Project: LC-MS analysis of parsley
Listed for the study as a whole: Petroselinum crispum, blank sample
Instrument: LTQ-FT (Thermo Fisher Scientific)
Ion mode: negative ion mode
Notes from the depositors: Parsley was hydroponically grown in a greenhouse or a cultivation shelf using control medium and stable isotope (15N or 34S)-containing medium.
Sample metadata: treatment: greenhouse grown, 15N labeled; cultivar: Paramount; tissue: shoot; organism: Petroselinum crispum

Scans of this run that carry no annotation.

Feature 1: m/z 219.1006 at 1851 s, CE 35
88.9510 (100)
147.1057 (11)

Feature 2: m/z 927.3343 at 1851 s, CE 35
431.2422 (57)
451.4131 (8)
495.2650 (5)
497.4144 (5)
747.0148 (13)
838.8716 (9)
865.5799 (6)
891.1359 (5)
897.3876 (100)
909.3492 (18)

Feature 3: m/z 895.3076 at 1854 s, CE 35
431.0797 (100)
741.2814 (6)
877.3920 (5)

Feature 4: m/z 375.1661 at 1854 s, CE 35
180.0684 (21)
195.1310 (31)
213.1508 (13)
214.9092 (10)
217.2220 (11)
285.1657 (21)
315.0661 (100)
327.2630 (30)
331.1514 (19)
357.0471 (26)

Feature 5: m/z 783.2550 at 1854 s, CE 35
351.2105 (100)
431.2269 (16)
549.1549 (15)
563.3128 (18)
631.1925 (12)
687.2573 (23)
723.2701 (26)
735.2281 (20)
739.1472 (20)
767.4595 (19)

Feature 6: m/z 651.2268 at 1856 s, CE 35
218.9567 (18)
220.1422 (10)
431.1642 (58)
432.2210 (100)

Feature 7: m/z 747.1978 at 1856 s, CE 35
315.1973 (100)

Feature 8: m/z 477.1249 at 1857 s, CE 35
219.1041 (38)
293.0569 (53)
347.3342 (35)
360.9750 (31)
387.0631 (54)
411.6575 (39)
432.1595 (75)
433.1844 (55)
434.2021 (100)
460.2335 (89)

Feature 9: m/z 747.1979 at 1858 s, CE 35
315.1175 (100)

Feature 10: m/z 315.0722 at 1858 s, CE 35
108.0615 (4)
109.0362 (7)
151.1300 (7)
152.0234 (34)
153.0249 (100)
163.0136 (9)
165.0311 (14)
195.0913 (4)
225.0308 (9)

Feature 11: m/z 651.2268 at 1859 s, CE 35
219.0707 (11)
220.2230 (11)
431.1829 (45)
432.2260 (100)

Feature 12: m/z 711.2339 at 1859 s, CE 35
279.1624 (75)
431.0826 (100)

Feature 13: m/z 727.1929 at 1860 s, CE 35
321.0829 (7)
387.0027 (7)
405.0380 (9)
623.1569 (11)
624.2758 (4)
709.2065 (100)
710.1091 (33)

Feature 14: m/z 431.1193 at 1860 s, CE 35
137.0471 (100)
178.9909 (9)
191.1095 (4)
293.2096 (7)
299.1096 (23)
311.0798 (4)

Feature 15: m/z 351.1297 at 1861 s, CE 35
127.0806 (4)
171.0168 (7)
189.0684 (100)
231.1202 (13)
260.9828 (32)
291.0612 (87)

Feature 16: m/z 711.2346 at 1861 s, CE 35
279.1409 (72)
431.1525 (100)

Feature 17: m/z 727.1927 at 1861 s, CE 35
303.1183 (6)
321.0599 (8)
387.0039 (9)
405.0016 (9)
623.1387 (15)
624.1780 (9)
709.1575 (100)
710.1127 (86)

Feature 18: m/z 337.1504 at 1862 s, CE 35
127.0565 (10)
161.1817 (10)
189.1060 (43)
243.1328 (11)
249.0576 (10)
263.0828 (16)
277.1122 (37)
291.1579 (73)
292.9789 (8)
319.1294 (100)

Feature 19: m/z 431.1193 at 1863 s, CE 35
136.9275 (100)
179.0989 (10)
293.1706 (6)
299.1019 (23)
311.0216 (5)

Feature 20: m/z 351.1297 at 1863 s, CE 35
171.0540 (6)
189.0335 (100)
231.1827 (14)
261.1018 (36)
291.1815 (85)

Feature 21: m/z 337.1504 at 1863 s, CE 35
120.8855 (15)
165.0389 (14)
189.0175 (74)
263.1604 (20)
277.1641 (51)
291.2368 (100)
293.1166 (27)
295.1752 (16)
303.0984 (15)
319.1892 (96)

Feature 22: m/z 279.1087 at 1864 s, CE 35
100.9994 (8)
113.0201 (7)
116.9456 (100)
119.0284 (7)
159.0885 (6)
179.0828 (5)

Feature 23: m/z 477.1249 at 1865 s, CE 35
148.9191 (36)
219.1660 (50)
233.2417 (32)
270.8125 (29)
293.1524 (100)
337.2339 (49)
345.2858 (48)
387.3426 (34)
431.1956 (86)
459.0347 (96)

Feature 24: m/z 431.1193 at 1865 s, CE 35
136.9762 (100)
137.9513 (9)
179.0058 (9)
191.0779 (5)
293.1557 (5)
299.0483 (23)
311.1401 (5)

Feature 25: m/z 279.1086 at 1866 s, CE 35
88.9336 (5)
100.9256 (7)
112.9534 (9)
116.9776 (100)
118.9223 (5)
159.0653 (5)
178.9601 (5)

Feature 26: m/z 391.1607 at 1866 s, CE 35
179.0038 (16)
223.1636 (15)
255.0786 (25)
303.1182 (15)
311.2141 (12)
317.1920 (12)
331.2354 (37)
345.0901 (100)
347.3164 (52)
373.1914 (28)

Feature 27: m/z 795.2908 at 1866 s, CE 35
296.9547 (6)
315.1399 (18)
333.1978 (4)
363.2369 (6)
431.2410 (100)
453.2875 (5)
473.0985 (7)
479.2249 (17)
485.2574 (4)
735.0714 (4)

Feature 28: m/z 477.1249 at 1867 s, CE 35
152.9540 (26)
190.9918 (25)
257.0881 (26)
293.1532 (100)
357.0666 (25)
415.3388 (25)
431.3730 (46)
433.1614 (37)
441.2238 (24)
459.0729 (45)

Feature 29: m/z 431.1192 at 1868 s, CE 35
136.9728 (100)
137.9427 (14)
178.9969 (8)
191.1447 (5)
293.0936 (6)
299.0277 (25)
300.1057 (7)

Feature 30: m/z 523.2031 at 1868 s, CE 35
175.0661 (22)
235.0437 (12)
325.1544 (43)
347.2545 (27)
361.1606 (33)
405.2459 (12)
463.3201 (50)
477.1965 (54)
487.1887 (20)
505.2370 (100)

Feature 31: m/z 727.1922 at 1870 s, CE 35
303.1497 (5)
321.0766 (6)
387.1210 (8)
405.1126 (6)
623.1658 (16)
709.0601 (100)

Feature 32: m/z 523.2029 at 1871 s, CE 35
175.0668 (19)
325.0794 (58)
347.2333 (40)
361.2159 (24)
405.2401 (19)
463.3045 (60)
477.2379 (58)
487.2462 (24)
504.5269 (17)
505.1918 (100)

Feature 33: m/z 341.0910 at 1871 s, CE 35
101.0131 (54)
112.9790 (92)
118.9661 (100)
130.9654 (31)
143.0246 (63)
148.8425 (22)
159.0863 (22)
160.9338 (74)
178.8765 (83)
249.1143 (12)

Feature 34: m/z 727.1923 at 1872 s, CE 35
303.0724 (4)
321.0837 (7)
387.0353 (8)
405.1384 (4)
623.1609 (14)
709.1087 (100)

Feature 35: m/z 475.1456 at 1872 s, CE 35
157.0003 (14)
173.0617 (12)
175.0090 (19)
299.1891 (14)
343.2753 (9)
369.2440 (11)
395.2240 (9)
413.1330 (14)
415.1937 (44)
457.1586 (100)

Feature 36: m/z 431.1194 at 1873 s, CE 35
137.0227 (7)
149.9779 (8)
167.1031 (7)
167.9979 (25)
169.0260 (8)
239.0938 (11)
257.0405 (21)
283.1721 (11)
301.0669 (100)
415.0791 (67)

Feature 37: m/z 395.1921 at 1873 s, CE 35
215.1071 (68)
233.1462 (100)
241.1342 (15)
262.8213 (13)
275.1485 (9)
279.2205 (9)
334.9991 (9)
349.2337 (76)
351.2596 (11)
377.2581 (91)

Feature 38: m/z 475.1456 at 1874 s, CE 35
156.9996 (15)
173.0742 (12)
175.0278 (19)
299.1713 (12)
369.2495 (7)
395.3346 (7)
413.2528 (14)
415.2321 (44)
439.2225 (15)
457.1921 (100)

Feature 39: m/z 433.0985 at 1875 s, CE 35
150.0968 (7)
167.0512 (5)
168.0238 (22)
168.9144 (7)
239.0896 (11)
257.0823 (22)
283.1188 (9)
301.0875 (100)
389.1693 (6)
415.1026 (68)

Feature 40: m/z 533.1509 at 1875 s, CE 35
325.1587 (67)
396.8160 (26)
445.4427 (30)
468.8400 (60)
473.2186 (54)
486.8288 (78)
489.3259 (27)
495.2659 (48)
497.2518 (46)
515.2419 (100)

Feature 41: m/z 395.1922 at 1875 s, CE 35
160.9662 (11)
215.1765 (34)
223.0683 (8)
233.1249 (100)
335.2554 (11)
343.0330 (22)
344.9806 (17)
349.2612 (99)
375.1933 (8)
377.1709 (78)

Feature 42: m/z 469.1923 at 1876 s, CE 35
341.1583 (20)
349.2560 (12)
407.2035 (4)
409.3045 (4)
423.2114 (100)
431.1448 (4)
451.0782 (11)

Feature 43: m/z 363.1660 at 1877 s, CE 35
112.9793 (5)
118.9494 (5)
147.1068 (18)
160.9557 (30)
165.1058 (8)
183.1118 (12)
201.1266 (100)
327.2823 (7)

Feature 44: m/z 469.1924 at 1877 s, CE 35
341.1587 (18)
349.3056 (9)
409.3684 (5)
423.2981 (100)
451.1941 (12)

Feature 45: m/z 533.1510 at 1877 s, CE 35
311.1810 (27)
325.1715 (62)
417.1215 (36)
486.4045 (44)
487.0159 (100)
489.1254 (28)
495.2452 (86)
497.3128 (78)
505.1420 (26)
515.0981 (82)

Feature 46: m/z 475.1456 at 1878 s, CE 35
157.0107 (21)
172.9978 (16)
174.9670 (24)
299.1411 (17)
300.2661 (13)
414.2527 (13)
415.1846 (21)
416.2027 (43)
457.1830 (93)
458.2535 (100)

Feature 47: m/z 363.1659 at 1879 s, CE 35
113.0054 (7)
147.1216 (20)
161.0220 (25)
165.0207 (7)
179.0142 (6)
183.0966 (7)
201.0347 (100)

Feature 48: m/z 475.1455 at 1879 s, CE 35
157.0429 (15)
173.0690 (11)
175.1015 (21)
299.1367 (14)
414.1776 (15)
415.1039 (18)
416.1522 (40)
440.2231 (14)
457.2212 (55)
458.2578 (100)

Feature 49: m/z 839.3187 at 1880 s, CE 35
475.2026 (100)
486.2890 (10)
487.0933 (14)
518.9904 (7)
523.2733 (6)
669.6238 (11)
749.3588 (7)
779.1814 (8)
803.4244 (16)
809.3347 (7)

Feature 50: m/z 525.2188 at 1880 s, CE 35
465.1891 (5)
479.2399 (100)
481.2199 (6)
507.3061 (7)

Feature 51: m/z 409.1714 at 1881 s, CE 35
161.1684 (13)
192.0702 (19)
234.2177 (26)
247.1776 (10)
277.2368 (100)
278.0814 (26)
329.2386 (15)
364.2392 (39)
367.2003 (63)
391.1731 (15)

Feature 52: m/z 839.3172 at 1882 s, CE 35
315.0743 (24)
407.3281 (12)
474.7782 (55)
475.3911 (100)
485.4865 (16)
677.1763 (11)
737.3487 (20)
739.2515 (17)
802.9139 (14)
821.2388 (24)

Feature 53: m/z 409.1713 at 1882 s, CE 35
161.9906 (28)
186.0457 (26)
233.0949 (31)
234.0885 (11)
275.0129 (21)
277.2174 (25)
278.2418 (68)
280.3376 (17)
364.3536 (100)
367.2901 (58)

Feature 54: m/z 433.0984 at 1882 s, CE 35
149.9743 (9)
167.9924 (25)
168.9841 (13)
239.0541 (11)
257.1152 (21)
283.1580 (10)
301.1120 (100)
302.1428 (37)
415.0384 (49)
416.1607 (38)

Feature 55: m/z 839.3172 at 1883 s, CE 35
334.2504 (13)
398.4527 (11)
401.2844 (13)
475.1605 (100)
476.2546 (96)
508.2200 (12)
546.0144 (8)
607.9919 (18)
663.9258 (8)
757.0922 (48)

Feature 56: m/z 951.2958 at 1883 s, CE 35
475.2806 (100)
933.0147 (6)

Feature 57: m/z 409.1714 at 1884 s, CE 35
277.1637 (6)
363.2394 (100)

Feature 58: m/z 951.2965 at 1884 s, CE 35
475.2106 (100)
779.2728 (5)

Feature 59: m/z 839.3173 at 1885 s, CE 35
316.0702 (20)
364.8084 (17)
475.1702 (40)
476.3055 (100)
493.3326 (17)
498.1312 (17)
541.2815 (17)
678.3514 (24)
752.4920 (35)
804.0443 (14)

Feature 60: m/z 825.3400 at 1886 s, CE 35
337.3352 (34)
363.0986 (18)
475.3499 (27)
495.3381 (100)
597.0081 (27)
649.0739 (15)
663.0916 (14)
678.8793 (27)
753.2651 (35)
807.4638 (23)

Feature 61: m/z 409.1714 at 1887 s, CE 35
277.1869 (5)
363.1321 (100)

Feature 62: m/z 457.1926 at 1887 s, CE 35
157.1487 (7)
291.2369 (10)
324.2176 (11)
325.3999 (19)
365.0014 (8)
411.3008 (100)
413.1566 (18)
421.2370 (12)
424.9886 (6)
439.3415 (28)

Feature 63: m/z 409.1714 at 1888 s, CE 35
160.9810 (14)
169.1341 (6)
235.2229 (4)
241.0583 (4)
279.1541 (100)
293.1883 (4)
351.1950 (5)
364.2320 (4)
367.2182 (4)
393.1464 (7)

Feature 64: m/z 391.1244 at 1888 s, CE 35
195.1857 (45)
228.8709 (33)
311.1962 (53)
321.1470 (35)
343.2370 (39)
345.1235 (49)
347.3587 (100)
348.2236 (33)
361.1624 (32)
373.4181 (77)

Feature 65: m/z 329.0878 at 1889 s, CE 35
166.9971 (100)

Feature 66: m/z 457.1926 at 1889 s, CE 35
162.9166 (6)
283.1030 (12)
291.2047 (7)
294.8163 (7)
295.6964 (5)
323.3634 (5)
325.2297 (12)
377.2715 (5)
411.2287 (100)
439.2030 (10)

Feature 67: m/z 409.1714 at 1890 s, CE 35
161.0499 (10)
169.0765 (9)
279.2316 (100)
351.1060 (6)
364.3029 (9)
393.2386 (9)

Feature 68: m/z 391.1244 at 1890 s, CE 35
183.1511 (22)
213.9602 (26)
229.1956 (54)
259.2643 (22)
268.9935 (19)
304.2672 (19)
329.2153 (41)
333.2212 (21)
347.3154 (29)
373.3855 (100)

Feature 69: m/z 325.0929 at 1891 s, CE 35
118.9949 (7)
145.0544 (9)
163.0499 (100)
265.0469 (4)

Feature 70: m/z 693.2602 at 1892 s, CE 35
329.1536 (100)
363.3273 (36)
571.1593 (14)

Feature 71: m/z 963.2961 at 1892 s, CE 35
475.1619 (100)
487.0212 (6)

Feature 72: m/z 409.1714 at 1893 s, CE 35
161.1251 (11)
169.0048 (4)
174.8656 (4)
233.0522 (4)
235.1521 (7)
279.1724 (100)
293.1041 (4)
351.2424 (5)
364.0901 (17)
393.2705 (11)

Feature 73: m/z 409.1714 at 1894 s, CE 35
160.9316 (14)
235.1748 (5)
279.2032 (100)
351.1569 (5)
364.1887 (6)
365.2507 (6)
393.2239 (6)

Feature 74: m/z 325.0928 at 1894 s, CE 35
119.0890 (9)
145.0592 (11)
163.0877 (100)
187.0396 (6)
279.1824 (7)
307.1429 (4)

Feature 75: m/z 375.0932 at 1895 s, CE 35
147.0384 (26)
173.1001 (50)
195.0478 (32)
213.2194 (31)
297.1924 (65)
303.1223 (40)
328.1554 (22)
331.2812 (100)
340.9694 (26)
357.2461 (44)

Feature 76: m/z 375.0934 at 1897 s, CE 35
146.9886 (97)
194.7987 (42)
253.2296 (34)
285.1080 (37)
297.3706 (96)
315.1765 (52)
329.3330 (57)
341.2513 (100)
345.0889 (48)
357.0534 (44)

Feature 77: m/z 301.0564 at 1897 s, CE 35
125.0598 (12)
149.9351 (7)
167.8520 (100)
168.9679 (43)
257.1423 (8)
283.0643 (77)

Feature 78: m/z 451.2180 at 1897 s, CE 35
179.0441 (7)
271.1328 (5)
289.0898 (8)
405.1843 (100)
433.0349 (6)

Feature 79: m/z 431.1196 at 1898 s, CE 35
136.9318 (33)
157.0259 (16)
174.8923 (10)
216.9774 (27)
258.9848 (9)
277.0771 (53)
293.1156 (17)
319.1701 (21)
337.1840 (100)
413.0902 (15)

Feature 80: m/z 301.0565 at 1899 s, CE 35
124.9560 (13)
167.0940 (14)
167.9637 (100)
169.0390 (46)
211.0382 (5)
257.1086 (7)
283.0345 (91)

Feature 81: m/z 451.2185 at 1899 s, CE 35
179.0437 (7)
289.1749 (14)
405.1728 (100)
433.2140 (9)

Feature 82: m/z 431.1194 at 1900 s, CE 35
137.0418 (22)
157.0359 (24)
174.9526 (9)
201.1612 (8)
217.0581 (26)
277.0927 (51)
293.0452 (12)
319.0469 (42)
337.1836 (100)
413.1761 (16)

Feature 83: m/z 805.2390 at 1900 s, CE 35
283.1318 (44)
475.3692 (42)
537.5231 (29)
602.0159 (48)
641.2656 (20)
643.1964 (100)
691.3696 (45)
774.6213 (22)
783.5068 (60)
787.3288 (90)

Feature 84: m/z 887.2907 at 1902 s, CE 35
411.1793 (22)
475.2724 (100)

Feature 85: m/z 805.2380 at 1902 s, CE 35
445.1805 (36)
463.4639 (62)
523.3134 (21)
529.3079 (35)
545.2473 (35)
607.2134 (44)
625.1206 (39)
714.9704 (20)
761.2299 (20)
786.7009 (100)

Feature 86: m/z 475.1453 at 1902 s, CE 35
157.0399 (15)
173.1218 (15)
175.0085 (17)
293.1411 (18)
300.2183 (22)
416.2493 (45)
417.1744 (26)
430.9872 (16)
458.1714 (100)
459.1768 (69)

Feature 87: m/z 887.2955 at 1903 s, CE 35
411.1667 (17)
475.2737 (100)

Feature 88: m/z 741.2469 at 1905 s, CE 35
329.1370 (44)
411.2030 (76)
578.9292 (6)
697.2916 (100)
723.3284 (11)

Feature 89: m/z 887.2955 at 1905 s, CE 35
411.0355 (7)
458.3743 (8)
475.2405 (93)
476.1279 (100)
748.2034 (10)
798.1078 (9)
799.9059 (8)
803.9810 (12)
865.8561 (18)
870.2808 (17)

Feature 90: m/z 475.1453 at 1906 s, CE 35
156.9640 (15)
173.0342 (13)
175.0227 (17)
299.1785 (20)
369.2368 (8)
395.2367 (7)
413.1892 (9)
415.1447 (44)
439.2241 (10)
457.2284 (100)

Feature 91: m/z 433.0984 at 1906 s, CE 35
149.9671 (8)
167.1325 (7)
167.9815 (22)
169.0851 (7)
239.1179 (10)
257.1524 (21)
283.1420 (10)
301.0869 (100)
389.2032 (7)
415.1275 (63)

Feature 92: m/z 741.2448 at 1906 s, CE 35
329.1652 (27)
411.2568 (57)
625.2470 (5)
697.1569 (100)
723.3532 (6)

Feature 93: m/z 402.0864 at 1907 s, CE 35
152.0228 (100)
248.9947 (22)
356.0989 (5)
358.0239 (6)

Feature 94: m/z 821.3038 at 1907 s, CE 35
411.2541 (100)
455.2089 (6)
571.3006 (50)
651.5157 (4)
792.7805 (5)
805.0079 (8)
805.8223 (10)

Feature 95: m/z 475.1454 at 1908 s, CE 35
156.8800 (13)
173.0209 (14)
174.9589 (20)
299.1653 (25)
395.1242 (9)
413.2061 (12)
415.1842 (43)
429.2120 (10)
439.1319 (11)
457.2579 (100)

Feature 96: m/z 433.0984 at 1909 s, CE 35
150.0131 (7)
166.9993 (6)
168.0052 (28)
169.0542 (8)
239.1282 (12)
257.1183 (17)
283.1693 (10)
301.0781 (100)
389.1708 (7)
415.0684 (62)

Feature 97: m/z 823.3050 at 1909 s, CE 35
353.2325 (5)
411.3094 (100)
455.1774 (12)
493.1288 (7)
535.5024 (10)
571.1683 (13)
587.5070 (5)
647.3515 (5)

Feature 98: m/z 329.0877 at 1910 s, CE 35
153.0791 (6)
166.9919 (79)
167.9813 (100)
269.9251 (4)

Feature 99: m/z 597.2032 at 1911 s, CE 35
553.2401 (100)

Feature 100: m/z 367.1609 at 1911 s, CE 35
161.0254 (19)
235.1170 (100)
331.0092 (5)
349.1410 (7)
